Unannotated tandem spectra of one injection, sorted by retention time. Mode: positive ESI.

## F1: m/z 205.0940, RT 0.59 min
1) 84.958,48
2) 91.053,87
3) 115.026,30
4) 115.052,222
5) 116.063,56
6) 117.056,126
7) 118.064,1000
8) 119.067,108
9) 127.055,31
10) 129.056,37
11) 130.064,211
12) 132.080,150
13) 140.052,44
14) 142.064,279
15) 143.071,530
16) 144.081,402
17) 145.080,53
18) 146.059,480
19) 146.964,30
20) 147.059,84
21) 155.062,35
22) 159.090,60
23) 160.078,68
24) 170.059,136
25) 188.073,71
26) 203.060,36

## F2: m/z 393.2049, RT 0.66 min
1) 131.083,44
2) 134.978,45
3) 170.072,50
4) 222.024,52
5) 251.073,47
6) 310.907,45
7) 310.986,81
8) 329.181,64
9) 329.953,46
10) 393.209,1000

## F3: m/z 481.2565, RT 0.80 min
1) 107.085,58
2) 125.990,51
3) 146.035,59
4) 195.105,53
5) 481.260,1000

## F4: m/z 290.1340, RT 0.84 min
1) 83.071,11
2) 91.053,24
3) 93.065,11
4) 94.066,23
5) 100.068,12
6) 105.032,413
7) 106.036,33
8) 107.075,18
9) 108.080,22
10) 119.047,103
11) 120.053,14
12) 122.097,37
13) 124.111,33
14) 135.064,12
15) 140.070,21
16) 150.090,148
17) 151.094,20
18) 168.101,1000
19) 169.104,77
20) 202.097,14
21) 272.128,63
22) 273.134,15

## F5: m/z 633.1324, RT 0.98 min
1) 161.012,24
2) 177.008,26
3) 185.007,23
4) 185.041,28
5) 201.005,27
6) 203.020,26
7) 219.018,90
8) 221.032,21
9) 237.028,38
10) 303.049,251
11) 304.054,83
12) 324.024,56
13) 325.029,90
14) 331.099,509
15) 332.102,116
16) 340.999,36
17) 359.001,25
18) 377.018,120
19) 378.021,33
20) 395.030,106
21) 396.030,26
22) 419.029,31
23) 485.028,20
24) 487.083,38
25) 503.052,52
26) 622.029,146
27) 631.095,38
28) 633.141,1000

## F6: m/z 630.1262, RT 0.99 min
1) 130.058,46
2) 158.996,51
3) 179.021,74
4) 182.996,51
5) 201.005,61
6) 203.025,84
7) 219.018,274
8) 237.028,89
9) 261.025,44
10) 287.041,53
11) 303.049,1000
12) 304.051,177
13) 324.023,94
14) 325.035,134
15) 331.098,697
16) 340.999,95
17) 347.063,53
18) 365.074,40
19) 377.015,257
20) 395.027,343
21) 396.032,43
22) 401.020,64
23) 419.029,139
24) 476.081,48
25) 485.035,134
26) 487.083,88
27) 503.052,219
28) 504.067,48

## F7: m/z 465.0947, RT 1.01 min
1) 97.028,41
2) 104.107,42
3) 147.045,46
4) 185.014,55
5) 187.032,37
6) 217.040,36
7) 231.981,44
8) 300.116,38
9) 303.050,1000
10) 304.051,118
11) 377.019,119
12) 392.991,45
13) 395.026,91

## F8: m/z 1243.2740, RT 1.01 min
1) 303.051,109
2) 304.052,24
3) 325.042,11
4) 331.106,21
5) 332.118,12
6) 349.100,14
7) 465.102,21
8) 487.067,15
9) 629.048,68
10) 630.050,25
11) 630.628,10
12) 633.142,1000
13) 634.145,338
14) 635.146,82
15) 636.162,13
16) 649.108,25

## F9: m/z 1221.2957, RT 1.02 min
1) 129.055,17
2) 145.052,14
3) 147.064,13
4) 302.985,11
5) 303.050,1000
6) 304.055,133
7) 305.051,29
8) 465.104,134
9) 466.110,25
10) 611.160,11

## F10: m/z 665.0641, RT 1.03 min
1) 131.003,46
2) 303.050,82
3) 387.950,88
4) 388.955,49
5) 391.992,129
6) 392.987,93
7) 393.990,50
8) 402.970,54
9) 416.991,131
10) 427.963,47
11) 452.993,47
12) 519.016,144
13) 540.001,108
14) 602.024,126
15) 622.026,1000
16) 623.030,111

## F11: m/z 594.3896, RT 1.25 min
1) 81.063,26
2) 142.124,36
3) 145.049,33
4) 147.112,46
5) 149.097,59
6) 159.117,34
7) 161.133,98
8) 163.114,26
9) 173.131,90
10) 255.210,491
11) 256.215,179
12) 273.217,89
13) 283.260,30
14) 313.211,31
15) 331.002,26
16) 435.234,42
17) 435.275,260
18) 436.271,72
19) 547.356,73
20) 558.385,39
21) 574.374,32
22) 575.372,26
23) 576.389,1000
24) 577.393,454
25) 578.395,85

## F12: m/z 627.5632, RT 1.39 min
1) 185.011,54
2) 203.021,53
3) 219.017,124
4) 237.022,51
5) 244.037,53
6) 245.033,68
7) 287.058,196
8) 292.932,51
9) 333.958,54
10) 351.964,83
11) 361.032,105
12) 361.994,59
13) 379.037,300
14) 380.037,51
15) 393.983,67
16) 394.984,106
17) 477.986,152
18) 478.998,63
19) 542.018,178
20) 543.018,90
21) 560.021,98
22) 615.099,87
23) 622.028,282
24) 622.967,64
25) 623.037,104
26) 624.035,1000
27) 625.043,350
28) 626.034,58

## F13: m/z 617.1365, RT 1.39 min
1) 287.062,215
2) 295.097,89
3) 308.029,265
4) 308.997,105
5) 309.039,148
6) 317.198,102
7) 331.098,1000
8) 332.100,183
9) 335.163,199
10) 338.208,96
11) 339.199,101
12) 339.230,182
13) 340.223,123
14) 356.160,93
15) 361.024,88
16) 393.973,117
17) 455.991,204
18) 471.101,138
19) 476.006,124
20) 477.988,265
21) 540.002,535
22) 558.025,356

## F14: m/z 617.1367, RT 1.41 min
1) 145.050,94
2) 185.009,127
3) 219.028,119
4) 237.024,141
5) 287.051,162
6) 288.060,108
7) 308.032,338
8) 309.028,177
9) 331.101,1000
10) 332.101,203
11) 335.160,180
12) 351.944,108
13) 393.974,142
14) 413.976,155
15) 471.088,230
16) 475.988,334
17) 478.000,172
18) 540.012,709
19) 558.018,244

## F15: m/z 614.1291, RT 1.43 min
1) 97.026,192
2) 219.010,184
3) 237.033,176
4) 287.057,1000
5) 303.051,208
6) 309.039,190
7) 331.099,680
8) 335.167,176
9) 361.036,196
10) 379.039,237
11) 403.042,200
12) 471.099,177
13) 558.027,159

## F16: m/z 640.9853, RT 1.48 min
1) 248.986,45
2) 338.198,35
3) 352.025,37
4) 393.966,34
5) 456.000,64
6) 460.979,41
7) 502.007,42
8) 518.000,60
9) 540.009,124
10) 542.014,41
11) 582.023,97
12) 601.936,43
13) 602.023,1000
14) 603.030,115
15) 622.023,52

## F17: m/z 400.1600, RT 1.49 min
1) 113.965,45
2) 115.958,375
3) 116.972,52
4) 131.973,59
5) 133.968,389
6) 148.963,64
7) 151.981,104
8) 204.973,81
9) 221.106,1000
10) 222.111,224
11) 228.975,45
12) 246.919,52
13) 247.125,154
14) 247.934,127
15) 254.927,45
16) 269.079,47
17) 269.939,50
18) 271.926,47
19) 329.956,57
20) 331.955,112
21) 333.950,54
22) 339.218,127
23) 352.204,71
24) 353.965,45
25) 373.963,153
26) 376.950,75
27) 393.973,78
28) 397.959,68

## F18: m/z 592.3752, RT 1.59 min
1) 84.080,82
2) 112.069,99
3) 145.101,75
4) 157.098,53
5) 187.131,54
6) 213.087,57
7) 253.141,81
8) 253.191,133
9) 255.208,101
10) 256.878,54
11) 271.201,78
12) 287.059,61
13) 433.263,58
14) 574.286,72
15) 574.376,636
16) 575.377,101
17) 576.389,1000
18) 577.401,190
19) 592.384,74

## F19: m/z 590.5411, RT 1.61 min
1) 112.076,59
2) 115.085,28
3) 121.097,30
4) 124.112,32
5) 127.039,36
6) 136.074,26
7) 140.102,23
8) 147.118,38
9) 149.132,24
10) 157.107,40
11) 171.119,31
12) 175.143,32
13) 211.147,27
14) 215.101,28
15) 251.182,28
16) 253.195,105
17) 254.199,31
18) 255.208,45
19) 271.209,42
20) 283.095,27
21) 350.147,27
22) 414.343,29
23) 433.251,54
24) 574.307,34
25) 574.374,401
26) 575.384,116
27) 576.302,26
28) 576.390,1000

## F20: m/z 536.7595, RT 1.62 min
1) 97.028,96
2) 107.087,39
3) 112.074,412
4) 115.040,29
5) 123.119,23
6) 124.110,87
7) 127.036,58
8) 133.099,33
9) 140.102,25
10) 142.124,28
11) 145.048,47
12) 145.099,27
13) 147.113,30
14) 149.095,35
15) 161.133,52
16) 163.107,29
17) 255.214,55
18) 414.338,365
19) 415.341,86
20) 456.707,25
21) 461.739,31
22) 462.252,24
23) 479.134,98
24) 526.756,25
25) 527.764,1000
26) 528.266,507
27) 528.766,198
28) 529.268,53

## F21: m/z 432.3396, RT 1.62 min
1) 84.070,18
2) 100.076,18
3) 112.074,187
4) 117.076,15
5) 119.041,17
6) 124.111,14
7) 151.108,14
8) 159.114,17
9) 161.115,14
10) 161.133,60
11) 162.131,15
12) 163.111,21
13) 164.114,14
14) 190.164,13
15) 201.162,13
16) 216.129,14
17) 255.214,39
18) 271.208,32
19) 273.221,46
20) 274.223,19
21) 327.167,12
22) 412.316,50
23) 413.315,14
24) 414.335,1000
25) 415.339,241
26) 416.334,25

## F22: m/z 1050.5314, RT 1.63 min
1) 112.070,13
2) 113.069,16
3) 145.046,27
4) 223.059,16
5) 253.191,20
6) 271.209,17
7) 394.320,22
8) 412.311,14
9) 430.325,25
10) 545.343,13
11) 577.388,14
12) 593.410,13
13) 622.044,19
14) 1030.529,46
15) 1031.532,44
16) 1032.401,29
17) 1032.536,1000
18) 1033.389,23
19) 1033.440,30
20) 1033.547,542
21) 1034.554,141
22) 1035.546,29
23) 1048.519,31

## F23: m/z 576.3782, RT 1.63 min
1) 112.076,1000
2) 115.034,265
3) 121.103,243
4) 124.112,496
5) 161.113,255
6) 173.134,277
7) 255.209,532
8) 256.211,286
9) 277.003,501
10) 313.007,308
11) 337.207,477
12) 339.235,265
13) 349.015,262
14) 378.688,271
15) 414.335,637
16) 415.339,394
17) 475.088,252
18) 543.781,240

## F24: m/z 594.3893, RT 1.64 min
1) 112.074,145
2) 124.110,11
3) 140.105,11
4) 161.135,18
5) 253.194,34
6) 255.209,51
7) 574.371,49
8) 575.372,25
9) 576.388,1000
10) 577.392,409
11) 578.396,66

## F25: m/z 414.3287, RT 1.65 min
1) 112.076,25
2) 172.097,83
3) 209.015,24
4) 210.034,22
5) 221.107,1000
6) 222.111,180
7) 247.123,196
8) 255.211,25
9) 269.071,35
10) 307.964,27
11) 313.217,26
12) 321.202,21
13) 337.203,29
14) 366.183,150
15) 367.183,29

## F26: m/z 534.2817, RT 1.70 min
1) 98.093,58
2) 107.081,84
3) 109.102,67
4) 112.074,348
5) 119.083,95
6) 124.109,62
7) 145.049,198
8) 146.054,45
9) 149.094,61
10) 161.130,92
11) 163.061,84
12) 193.045,68
13) 241.069,53
14) 255.209,58
15) 347.087,53
16) 391.180,54
17) 414.334,761
18) 415.341,189
19) 416.346,49
20) 461.755,51
21) 479.133,147
22) 527.665,47
23) 527.759,1000
24) 528.264,477
25) 528.761,89

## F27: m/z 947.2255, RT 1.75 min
1) 97.026,107
2) 167.032,118
3) 205.087,88
4) 207.066,525
5) 265.107,48
6) 298.211,53
7) 302.999,63
8) 303.049,1000
9) 304.045,85
10) 321.094,194
11) 329.204,49
12) 339.101,100
13) 465.100,74
14) 479.094,242
15) 507.092,366
16) 508.099,68
17) 526.118,83
18) 550.113,47
19) 603.109,238
20) 604.125,62
21) 605.110,70
22) 621.119,340
23) 622.025,215
24) 622.133,51
25) 639.133,238
26) 640.148,106
27) 641.147,76

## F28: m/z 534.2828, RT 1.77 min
1) 85.025,162
2) 97.025,126
3) 107.082,101
4) 109.101,100
5) 121.100,130
6) 127.036,124
7) 131.086,210
8) 145.049,397
9) 145.102,113
10) 147.117,144
11) 149.097,147
12) 159.115,108
13) 161.132,812
14) 173.130,128
15) 187.149,105
16) 241.074,102
17) 255.210,837
18) 256.215,97
19) 273.220,356
20) 414.334,467
21) 432.351,243
22) 435.243,116
23) 435.277,155
24) 457.206,1000
25) 457.707,426
26) 479.136,196
27) 527.763,547
28) 528.260,378

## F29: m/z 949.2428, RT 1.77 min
1) 97.026,60
2) 129.052,40
3) 167.036,125
4) 179.076,40
5) 192.047,49
6) 207.065,409
7) 219.058,53
8) 275.088,138
9) 276.095,66
10) 303.051,1000
11) 304.050,107
12) 321.062,47
13) 321.099,66
14) 325.139,46
15) 393.040,49
16) 465.094,60
17) 479.095,136
18) 480.098,59
19) 507.095,302
20) 508.100,37
21) 519.082,73
22) 603.119,234
23) 604.132,70
24) 621.120,164
25) 622.042,87
26) 622.145,86
27) 639.126,203
28) 641.141,39

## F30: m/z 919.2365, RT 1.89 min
1) 97.027,42
2) 127.040,12
3) 145.027,38
4) 147.066,12
5) 149.020,13
6) 167.033,112
7) 168.040,16
8) 177.053,483
9) 178.058,80
10) 189.091,23
11) 217.085,19
12) 225.073,13
13) 227.071,23
14) 245.079,79
15) 246.084,25
16) 273.076,27
17) 291.085,197
18) 292.089,33
19) 303.050,1000
20) 304.050,147
21) 305.056,13
22) 309.095,27
23) 465.106,29

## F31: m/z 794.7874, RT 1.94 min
1) 110.068,470
2) 155.081,165
3) 156.076,83
4) 253.099,152
5) 254.159,72
6) 263.140,1000
7) 264.146,68
8) 265.146,66
9) 283.144,71
10) 310.141,149
11) 311.134,164
12) 350.147,74
13) 367.170,114
14) 403.169,93
15) 415.205,68
16) 421.189,127
17) 443.206,159
18) 464.204,125
19) 527.735,85
20) 602.025,111
21) 711.928,263
22) 713.925,97
23) 729.942,273
24) 730.941,91
25) 731.942,92
26) 764.341,88
27) 764.395,81
28) 792.338,96

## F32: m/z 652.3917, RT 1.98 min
1) 91.052,55
2) 121.062,80
3) 135.080,39
4) 147.116,53
5) 156.103,50
6) 159.116,73
7) 161.097,58
8) 161.130,97
9) 165.094,63
10) 178.122,50
11) 196.131,37
12) 255.209,497
13) 256.217,49
14) 273.221,72
15) 435.274,160
16) 436.274,59
17) 545.346,232
18) 546.348,97
19) 574.370,351
20) 575.372,86
21) 576.375,39
22) 592.380,1000
23) 593.389,314
24) 594.397,39
25) 602.028,55
26) 634.400,187
27) 635.385,38
28) 636.409,45

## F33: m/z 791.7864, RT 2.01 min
1) 110.070,393
2) 155.081,88
3) 209.102,66
4) 213.089,71
5) 235.120,81
6) 238.152,49
7) 263.140,1000
8) 264.142,154
9) 283.138,82
10) 310.140,189
11) 311.138,180
12) 322.146,50
13) 350.143,81
14) 352.126,60
15) 372.166,62
16) 382.195,59
17) 395.168,58
18) 400.192,64
19) 415.207,56
20) 443.202,66
21) 464.212,108
22) 492.225,113
23) 527.738,83
24) 528.242,61
25) 577.776,62
26) 655.287,88
27) 711.918,59
28) 729.946,115

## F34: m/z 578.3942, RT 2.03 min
1) 91.040,25
2) 95.081,26
3) 107.083,27
4) 114.090,130
5) 121.100,33
6) 124.111,40
7) 126.127,53
8) 145.100,70
9) 147.115,129
10) 159.118,52
11) 160.119,22
12) 161.130,309
13) 162.134,59
14) 171.113,24
15) 173.132,51
16) 185.133,25
17) 253.192,35
18) 255.210,1000
19) 256.212,172
20) 273.222,155
21) 274.225,28
22) 398.346,22
23) 435.273,197
24) 436.277,50
25) 560.393,438
26) 561.397,177
27) 562.393,37
28) 576.390,94

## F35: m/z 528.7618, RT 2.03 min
1) 99.082,123
2) 105.071,132
3) 115.037,174
4) 126.123,169
5) 135.114,116
6) 145.048,280
7) 145.099,148
8) 147.115,524
9) 148.121,152
10) 159.115,284
11) 161.132,833
12) 163.062,211
13) 255.210,833
14) 256.214,122
15) 273.217,173
16) 329.088,170
17) 398.339,182
18) 416.353,1000
19) 417.351,318
20) 456.197,109
21) 457.209,648
22) 457.704,134
23) 462.745,117
24) 479.141,269
25) 487.307,115
26) 519.764,347
27) 520.260,294
28) 520.762,194

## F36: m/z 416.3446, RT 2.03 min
1) 96.075,88
2) 98.972,62
3) 99.994,59
4) 105.067,85
5) 107.085,93
6) 114.092,60
7) 119.086,133
8) 124.115,81
9) 126.129,90
10) 135.118,117
11) 145.103,72
12) 147.118,164
13) 148.117,96
14) 159.114,103
15) 161.132,1000
16) 162.136,149
17) 163.111,64
18) 173.134,93
19) 185.130,89
20) 187.146,70
21) 213.163,60
22) 255.210,758
23) 256.216,65
24) 273.221,944
25) 274.171,67
26) 274.223,211
27) 398.341,443
28) 414.338,119

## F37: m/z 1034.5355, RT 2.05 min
1) 163.052,236
2) 255.213,245
3) 416.359,551
4) 578.381,269
5) 622.024,1000
6) 623.035,236

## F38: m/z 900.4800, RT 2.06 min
1) 109.024,205
2) 145.046,403
3) 163.057,345
4) 207.098,208
5) 255.205,490
6) 303.053,463
7) 357.133,208
8) 414.336,1000
9) 622.034,205

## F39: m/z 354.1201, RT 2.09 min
1) 129.063,13
2) 139.054,13
3) 183.024,19
4) 184.029,11
5) 187.029,15
6) 209.028,62
7) 210.037,1000
8) 211.039,145
9) 212.033,23
10) 219.091,13
11) 221.107,461
12) 222.112,55
13) 227.065,20
14) 228.048,17
15) 247.123,126
16) 248.126,18
17) 253.079,793
18) 254.081,156
19) 255.075,42
20) 279.093,172
21) 280.097,24

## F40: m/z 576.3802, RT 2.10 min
1) 107.085,14
2) 112.110,12
3) 127.036,16
4) 135.111,13
5) 142.120,11
6) 145.104,15
7) 147.114,27
8) 159.117,22
9) 161.131,89
10) 166.122,10
11) 173.134,17
12) 199.148,24
13) 215.177,10
14) 227.184,9
15) 255.211,328
16) 256.214,63
17) 257.215,9
18) 273.223,31
19) 274.223,22
20) 396.325,61
21) 397.338,12
22) 414.336,40
23) 415.340,17
24) 435.273,52
25) 436.279,15
26) 560.393,11
27) 574.382,8
28) 576.389,1000

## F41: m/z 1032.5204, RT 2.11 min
1) 145.048,31
2) 163.060,32
3) 205.078,11
4) 223.058,15
5) 255.211,68
6) 256.212,17
7) 273.220,29
8) 295.102,14
9) 396.323,41
10) 397.324,11
11) 413.271,14
12) 414.331,76
13) 415.343,23
14) 435.269,13
15) 576.389,16
16) 592.038,14
17) 622.022,25
18) 623.044,12
19) 817.672,11
20) 1028.499,18
21) 1028.535,19
22) 1029.515,20
23) 1030.516,22
24) 1032.535,1000

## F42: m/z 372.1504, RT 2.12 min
1) 100.971,38
2) 123.117,24
3) 133.072,27
4) 135.039,24
5) 148.050,551
6) 148.088,93
7) 149.051,65
8) 149.090,20
9) 166.042,25
10) 176.081,1000
11) 177.085,93
12) 204.973,25
13) 212.911,24
14) 229.917,31
15) 237.113,37
16) 245.940,18
17) 246.914,22
18) 247.927,57
19) 269.922,20
20) 271.925,24
21) 285.079,25
22) 313.944,27
23) 331.957,26
24) 335.167,19
25) 355.954,56

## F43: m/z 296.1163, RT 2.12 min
1) 115.036,33
2) 123.082,39
3) 175.031,38
4) 177.054,38
5) 209.036,59
6) 210.038,1000
7) 211.036,132
8) 212.038,43
9) 221.106,179
10) 227.062,48
11) 247.119,36
12) 253.078,148
13) 254.087,30
14) 279.089,31
15) 296.119,220

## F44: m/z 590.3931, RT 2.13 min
1) 134.096,156
2) 136.111,170
3) 140.107,670
4) 145.095,95
5) 147.125,89
6) 161.131,235
7) 167.968,100
8) 237.039,89
9) 253.194,144
10) 255.210,1000
11) 256.211,178
12) 273.225,102
13) 406.416,111
14) 435.284,434
15) 559.018,100
16) 570.379,91
17) 572.402,257
18) 573.390,204
19) 574.379,325
20) 575.380,133
21) 587.381,93
22) 588.372,177

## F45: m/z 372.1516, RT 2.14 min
1) 133.076,37
2) 148.050,574
3) 148.085,161
4) 149.053,39
5) 176.081,1000
6) 177.085,117
7) 209.081,27
8) 237.118,17
9) 243.942,13
10) 246.922,11
11) 247.933,12
12) 313.941,10

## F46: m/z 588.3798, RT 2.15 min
1) 97.027,34
2) 134.095,243
3) 135.101,55
4) 136.110,660
5) 137.114,74
6) 140.103,85
7) 147.121,64
8) 161.130,152
9) 253.203,30
10) 255.209,297
11) 256.214,38
12) 273.214,40
13) 337.200,33
14) 390.307,37
15) 393.975,32
16) 435.273,128
17) 455.983,45
18) 476.007,49
19) 557.918,35
20) 558.011,143
21) 559.017,36
22) 570.377,943
23) 571.389,342
24) 572.386,139
25) 573.398,35
26) 586.064,34
27) 586.384,30
28) 588.388,1000

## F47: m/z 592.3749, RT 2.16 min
1) 127.035,46
2) 133.102,35
3) 134.092,55
4) 140.107,678
5) 141.104,44
6) 145.104,77
7) 147.116,150
8) 159.114,73
9) 160.125,48
10) 161.132,152
11) 162.134,40
12) 165.091,44
13) 253.191,42
14) 255.211,1000
15) 256.216,202
16) 273.218,82
17) 274.220,61
18) 435.277,212
19) 436.278,96
20) 546.391,43
21) 571.380,113
22) 572.333,40
23) 572.389,37
24) 574.376,262
25) 575.380,154
26) 576.368,76
27) 589.392,114
28) 590.401,157

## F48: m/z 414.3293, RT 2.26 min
1) 83.077,80
2) 95.082,101
3) 109.104,140
4) 119.086,157
5) 121.102,146
6) 124.109,87
7) 126.127,218
8) 133.102,141
9) 147.117,191
10) 148.118,71
11) 157.097,252
12) 159.116,199
13) 161.131,113
14) 171.116,133
15) 173.136,164
16) 175.112,217
17) 176.070,117
18) 197.133,95
19) 253.195,1000
20) 254.199,270
21) 255.202,102
22) 271.204,714
23) 272.206,120
24) 335.164,82
25) 339.220,138
26) 396.325,515
27) 397.331,452
28) 412.317,78

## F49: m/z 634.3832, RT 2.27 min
1) 107.084,26
2) 121.100,33
3) 131.084,51
4) 133.099,32
5) 145.099,29
6) 147.115,53
7) 149.095,156
8) 157.100,101
9) 159.117,29
10) 163.111,73
11) 166.122,25
12) 171.116,27
13) 253.195,549
14) 254.199,106
15) 271.206,209
16) 272.207,35
17) 394.309,26
18) 433.258,138
19) 434.264,29
20) 545.345,179
21) 546.350,64
22) 556.363,85
23) 557.363,34
24) 574.372,1000
25) 575.377,366
26) 576.378,69
27) 616.383,104
28) 617.386,47

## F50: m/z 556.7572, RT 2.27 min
1) 107.082,86
2) 115.039,83
3) 121.100,102
4) 127.037,87
5) 131.086,117
6) 133.100,123
7) 145.048,109
8) 145.101,112
9) 147.115,117
10) 149.094,352
11) 157.100,277
12) 159.116,103
13) 163.112,183
14) 253.194,484
15) 254.195,127
16) 271.204,101
17) 412.320,154
18) 456.198,366
19) 456.699,209
20) 472.342,119
21) 479.134,128
22) 517.752,144
23) 518.242,96
24) 526.755,1000
25) 527.256,529
26) 527.759,263
27) 528.263,81
28) 556.764,151

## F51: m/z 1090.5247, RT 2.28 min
1) 115.037,25
2) 127.037,30
3) 133.050,25
4) 145.049,95
5) 149.095,48
6) 163.062,52
7) 166.123,26
8) 241.066,30
9) 253.195,149
10) 254.195,37
11) 259.079,26
12) 271.205,67
13) 295.100,47
14) 325.111,53
15) 365.285,73
16) 383.293,42
17) 394.315,30
18) 412.319,53
19) 472.341,40
20) 574.359,22
21) 634.397,26
22) 1001.490,27
23) 1030.523,901
24) 1031.525,534
25) 1032.529,155
26) 1033.537,32
27) 1072.539,47
28) 1090.541,1000

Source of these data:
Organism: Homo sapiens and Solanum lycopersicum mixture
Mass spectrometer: maXis
Serum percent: 50
Extract: 70/30 methanol/water, SPE Oasis HLB
Material: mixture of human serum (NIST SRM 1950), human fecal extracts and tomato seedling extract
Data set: Gradient benchmark dataset for ordination methods (q-TOF data only)
